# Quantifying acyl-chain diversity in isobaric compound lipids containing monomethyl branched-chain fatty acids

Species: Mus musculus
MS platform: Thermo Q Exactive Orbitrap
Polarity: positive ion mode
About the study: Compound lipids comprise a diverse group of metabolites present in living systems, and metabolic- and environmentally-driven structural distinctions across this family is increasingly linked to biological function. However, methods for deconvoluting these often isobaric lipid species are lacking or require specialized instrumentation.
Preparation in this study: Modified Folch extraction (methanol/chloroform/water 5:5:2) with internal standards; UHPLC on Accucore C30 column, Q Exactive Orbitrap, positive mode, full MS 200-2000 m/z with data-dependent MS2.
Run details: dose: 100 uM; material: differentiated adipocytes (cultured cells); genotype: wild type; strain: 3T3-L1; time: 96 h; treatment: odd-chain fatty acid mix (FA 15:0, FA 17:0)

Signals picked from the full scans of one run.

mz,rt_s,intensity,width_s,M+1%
462.2971,1245,3.8e5,6,-
784.5824,1246,1.5e6,8,47
774.5432,1246,1.3e6,5,49
778.5743,1247,3.6e6,7,46
1516.1666,1247,3.5e5,7,69
1490.1524,1248,6.3e5,6,86
1520.1655,1248,3.5e5,7,76
1550.2100,1249,1.7e6,5,102
1540.1666,1249,9.4e5,6,103
811.0974,1249,4.8e5,8,-
1598.2065,1249,1.0e6,5,130
784.6218,1249,1.0e6,9,-
523.4715,1249,9.5e5,7,40
200.8263,1249,3.8e5,8,-
1602.2366,1249,3.7e5,7,102
731.5770,1249,3.5e5,7,-
826.6303,1250,2.3e6,6,50
732.5890,1250,1.8e6,7,47
826.5708,1250,1.6e6,7,49
797.6230,1250,1.0e6,5,-
789.6792,1250,9.1e5,6,-
558.5090,1250,8.2e5,6,41
822.6326,1250,7.4e5,4,51
796.5832,1251,3.8e6,6,51
758.6051,1251,3.5e6,8,42
660.5549,1251,1.9e6,6,48
634.5393,1251,1.6e6,6,39
705.5591,1251,8.2e5,8,23
285.2418,1251,6.9e5,6,18
299.2574,1251,4.9e5,6,-
563.6235,1251,4.4e5,6,-
1558.1789,1252,1.1e6,4,99
325.2731,1252,5.5e5,6,30
563.4640,1252,5.0e5,8,32
665.5098,1252,3.7e5,5,56
339.2887,1253,3.7e6,7,22
766.5741,1253,2.2e6,7,47
567.4973,1253,1.8e6,5,39
686.5718,1253,4.6e5,6,35
754.6167,1253,4.1e5,4,51
1155.9694,1253,3.6e5,4,-
666.6012,1253,3.6e5,5,47
593.5131,1254,1.4e6,5,41
605.4537,1254,9.7e5,7,46
638.5705,1254,9.3e5,5,36
629.5495,1254,7.2e5,7,54
631.4693,1254,7.1e5,7,47
838.6299,1254,4.0e5,6,48
792.5504,1255,1.8e6,8,47
836.6134,1255,7.3e5,8,51
698.2547,1255,3.5e5,5,123
822.6591,1255,2.3e6,6,52
833.6494,1256,3.5e6,7,47
734.6052,1256,2.8e6,6,43
586.5038,1256,1.3e6,7,39
781.6213,1256,8.0e5,8,56
580.6022,1256,6.7e5,6,36
844.6397,1256,5.3e5,6,60
679.4304,1256,3.5e5,9,56
776.6156,1257,2.8e6,10,50
762.5416,1257,7.5e5,6,53
643.4903,1258,1.8e6,7,46
654.5664,1258,6.7e5,10,49
798.6357,1258,5.8e5,10,59
766.6178,1258,4.4e5,8,51
633.4484,1258,3.7e5,6,-
659.4640,1258,3.5e5,7,59
666.5666,1259,2.4e6,8,45
617.4748,1259,1.7e6,6,38
694.5976,1259,6.8e5,9,49
680.5822,1259,6.6e5,8,49
438.3481,1259,4.6e5,124,-
708.6128,1259,4.3e5,7,47
682.5974,1259,3.7e5,9,44
760.6202,1260,2.3e6,9,47
551.5506,1260,1.6e6,6,39
652.6710,1260,1.0e6,7,45
760.5839,1261,2.1e6,3,-
720.5536,1261,1.8e6,5,40
724.6083,1261,1.6e6,11,42
638.6551,1261,1.2e6,8,-
588.5324,1261,6.9e5,7,40
641.5120,1261,5.0e5,9,-
752.6395,1261,4.1e5,12,59
672.5555,1261,3.6e5,6,41
768.5514,1262,3.9e6,9,45
548.5399,1262,2.9e6,6,42
566.5505,1262,1.9e6,6,36
784.5849,1262,1.1e6,7,51
790.5294,1262,4.7e5,10,43
605.5500,1262,1.6e6,8,46
636.5560,1262,1.0e6,10,45
1492.1331,1262,8.9e5,5,109
750.6234,1262,8.5e5,10,61
847.6896,1262,5.1e5,8,46
1514.1143,1262,5.0e5,5,95
778.5746,1262,4.1e5,8,55
807.6351,1263,1.5e6,8,54
796.6210,1263,1.3e6,6,52
826.6311,1263,6.6e5,7,56
